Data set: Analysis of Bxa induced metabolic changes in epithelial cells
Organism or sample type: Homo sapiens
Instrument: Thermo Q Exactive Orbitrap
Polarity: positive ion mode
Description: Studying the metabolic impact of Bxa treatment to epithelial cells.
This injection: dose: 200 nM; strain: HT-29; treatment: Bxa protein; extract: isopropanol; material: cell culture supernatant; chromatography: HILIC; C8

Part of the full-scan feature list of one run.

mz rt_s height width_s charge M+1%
288.290 515 3.1e5 15 - -
132.102 515 2.2e5 17 - -
118.086 516 3.3e5 8 1 5
170.081 516 7.8e5 32 - -
198.185 517 3.3e5 21 - -
196.170 517 2.3e5 6 - -
349.018 517 5.3e5 4 1 12
196.170 518 2.2e5 1 - -
184.986 518 3.0e5 11 1 7
196.170 519 2.2e5 4 - -
204.123 520 4.7e6 4 1 10
146.117 521 1.4e6 2 1 8
129.066 522 7.0e5 3 1 4
110.009 522 2.7e5 1 - -
128.019 523 9.6e5 1 - -
156.102 523 3.2e5 2 1 9
146.118 523 7.1e5 2 - -
198.185 523 2.9e5 6 - -
156.102 524 3.7e5 2 1 8
151.035 525 2.5e6 2 - -
153.033 525 4.0e5 8 1 5
110.009 525 1.9e6 2 1 3
223.989 525 8.6e5 6 - -
128.019 525 2.4e6 5 1 13
242.000 525 1.2e6 6 1 24
265.016 525 7.7e5 6 1 24
111.009 525 2.4e5 8 - -
225.987 525 2.4e5 5 1 4
151.035 526 2.5e6 6 1 13
337.970 526 3.1e5 4 1 36
110.009 526 1.8e6 6 1 3
128.019 528 2.0e6 5 1 13
196.170 531 2.2e5 20 - -
198.185 531 3.1e5 14 - -
288.290 531 3.1e5 22 - -
141.066 534 3.4e5 4 1 7
162.112 535 6.0e6 4 1 8
118.086 536 1.5e6 2 - -
239.967 536 3.1e5 10 1 3
125.986 537 2.0e6 2 - -
118.086 538 1.9e6 2 - -
143.997 538 4.4e5 5 - -
125.986 539 2.1e6 3 - -
84.960 539 5.2e5 6 1 1
255.944 540 3.5e5 9 - -
167.013 541 3.8e5 8 - -
125.986 541 2.0e6 2 - -
118.086 542 5.1e6 1 1 12
125.986 543 1.7e6 2 - -
118.086 544 1.6e7 2 - -
84.960 544 3.8e5 3 - -
118.086 545 2.1e7 2 1 0
119.089 545 1.3e6 3 1 2
257.147 545 6.9e5 3 1 9
140.068 545 4.8e5 5 1 4
118.086 546 1.9e7 2 1 6
125.986 547 1.5e6 2 - -
118.086 547 1.2e7 1 - -
118.086 548 1.4e7 2 - -
125.986 548 1.5e6 8 - -
125.986 549 1.5e6 2 - -
229.118 549 2.9e5 4 1 10
196.170 549 2.3e5 1 - -
170.081 550 4.2e5 10 1 9
198.185 551 3.2e5 15 - -
196.170 552 2.4e5 5 - -
241.031 555 1.7e6 6 1 7
277.137 555 5.9e5 3 1 9
255.155 555 3.9e5 3 1 9
263.146 556 1.3e6 2 1 8
125.986 556 1.1e6 6 - -
175.119 556 1.5e7 2 - -
292.198 556 7.3e5 9 1 10
197.101 558 5.2e5 2 1 5
175.119 559 3.7e7 6 1 7
349.231 559 3.0e6 5 1 13
259.072 559 6.4e5 6 1 7
197.101 559 5.2e5 5 1 5
523.343 559 3.4e5 4 1 16
130.097 559 2.5e5 2 - -
158.092 560 2.8e5 4 1 5
371.213 560 5.5e5 7 1 12
175.115 561 2.6e5 1 - -
144.102 561 2.4e5 4 1 6
189.135 561 2.3e5 5 1 7
118.086 564 5.2e5 7 - -
198.185 564 2.4e5 6 - -
158.117 564 9.4e5 4 1 9
110.071 564 2.7e5 1 - -
156.077 565 3.2e6 3 1 6
198.185 565 2.5e5 1 - -
118.086 567 4.6e5 1 - -
198.185 570 2.7e5 5 - -
229.155 570 6.0e5 4 1 10
147.113 570 1.7e6 1 - -
110.071 570 5.4e5 2 - -
133.097 570 2.8e5 7 1 6
130.086 571 1.7e6 1 - -
156.077 571 5.2e6 6 1 0
110.071 571 6.2e5 5 - -
178.059 571 4.5e5 13 1 6
157.080 571 3.6e5 12 1 3
116.071 571 3.3e5 7 1 5
84.081 571 9.8e5 1 - -
84.081 573 1.7e6 1 1 5
129.102 573 5.9e5 2 1 4
231.065 573 4.0e5 8 - -
148.116 573 1.4e6 6 1 2
499.253 573 3.3e5 4 1 14
147.113 574 2.0e7 5 1 0
130.086 574 1.1e7 5 1 6
169.095 574 7.1e5 5 1 6
477.271 574 4.2e5 4 1 16
84.081 574 1.9e6 4 - -
110.071 576 3.8e5 1 - -
205.155 577 4.5e5 4 1 9
144.102 577 2.5e5 4 1 6
198.185 578 2.3e5 7 - -
147.113 579 5.9e6 3 - -
175.119 579 4.8e6 2 1 0
118.086 579 3.6e5 2 - -
110.071 580 2.9e5 3 - -
118.086 581 4.2e5 4 - -
198.185 583 3.0e5 14 - -
196.170 584 2.2e5 12 - -
122.071 585 3.8e5 1 - -
144.048 586 6.2e5 2 1 4
203.150 587 4.9e5 4 - -
122.071 588 3.6e6 2 - -
144.048 588 1.5e6 1 - -
144.048 589 2.1e6 4 1 5
265.112 590 4.5e7 5 1 15
122.071 590 4.9e6 1 1 6
122.071 591 4.7e6 2 - -
147.113 591 2.6e5 13 - -
156.077 594 3.1e5 4 - -
125.986 594 3.5e5 8 - -
196.170 594 2.2e5 8 - -
203.150 596 2.1e6 5 1 0
118.086 596 3.2e5 2 - -
196.170 597 2.3e5 3 - -
175.119 598 5.8e5 18 1 7
227.114 598 3.4e5 5 1 9
125.986 600 3.6e5 4 - -
196.170 601 2.4e5 4 - -
125.986 605 3.5e5 10 - -
196.170 609 2.6e5 7 - -
118.086 610 3.4e5 24 - -
198.185 610 3.6e5 25 - -
175.119 610 3.1e5 3 - -
170.092 611 3.4e5 18 1 8
196.170 612 2.6e5 4 - -
125.986 614 3.3e5 7 - -
196.170 615 2.5e5 3 - -
288.290 618 2.7e5 364 - -
229.155 621 2.9e5 5 1 13
357.161 622 2.3e5 9 2 29
175.119 622 5.5e5 5 1 7
118.086 622 2.6e5 2 - -
300.646 624 2.8e6 17 - -
291.640 624 2.3e6 18 2 24
600.284 624 3.1e6 15 1 24
582.273 624 1.7e6 14 1 22
301.147 625 6.7e5 17 2 20
175.144 628 6.0e5 5 1 8
125.986 628 2.3e5 2 - -
125.986 631 2.4e5 4 - -
196.170 632 2.2e5 2 - -
343.145 634 5.5e5 21 2 28
280.092 635 1.0e6 4 1 8
258.110 635 2.6e6 4 1 10
196.170 637 2.4e5 3 - -
125.986 638 2.3e5 6 - -
125.986 640 2.4e5 1 - -
196.170 641 2.3e5 4 - -
175.119 642 2.6e5 2 - -
125.986 643 2.5e5 6 - -
196.170 644 2.4e5 3 - -
196.170 646 2.4e5 1 - -
125.986 649 2.4e5 4 - -
118.086 650 2.9e5 106 - -
125.986 651 2.3e5 1 - -
196.170 652 2.5e5 6 - -
125.986 652 2.4e5 16 - -
196.170 654 2.5e5 2 - -
196.170 660 2.6e5 2 - -
196.170 662 2.5e5 3 - -
198.185 665 3.5e5 9 - -
196.170 667 2.7e5 6 - -
125.986 670 2.3e5 4 - -
125.986 672 2.3e5 2 - -
198.185 675 3.5e5 3 - -
196.170 675 2.8e5 14 - -
125.986 679 2.2e5 7 - -
125.986 684 2.3e5 8 - -
196.170 686 2.6e5 6 - -
189.160 687 1.6e6 6 1 10
198.185 688 3.7e5 16 - -
196.170 693 2.7e5 4 - -
198.185 696 3.6e5 8 - -
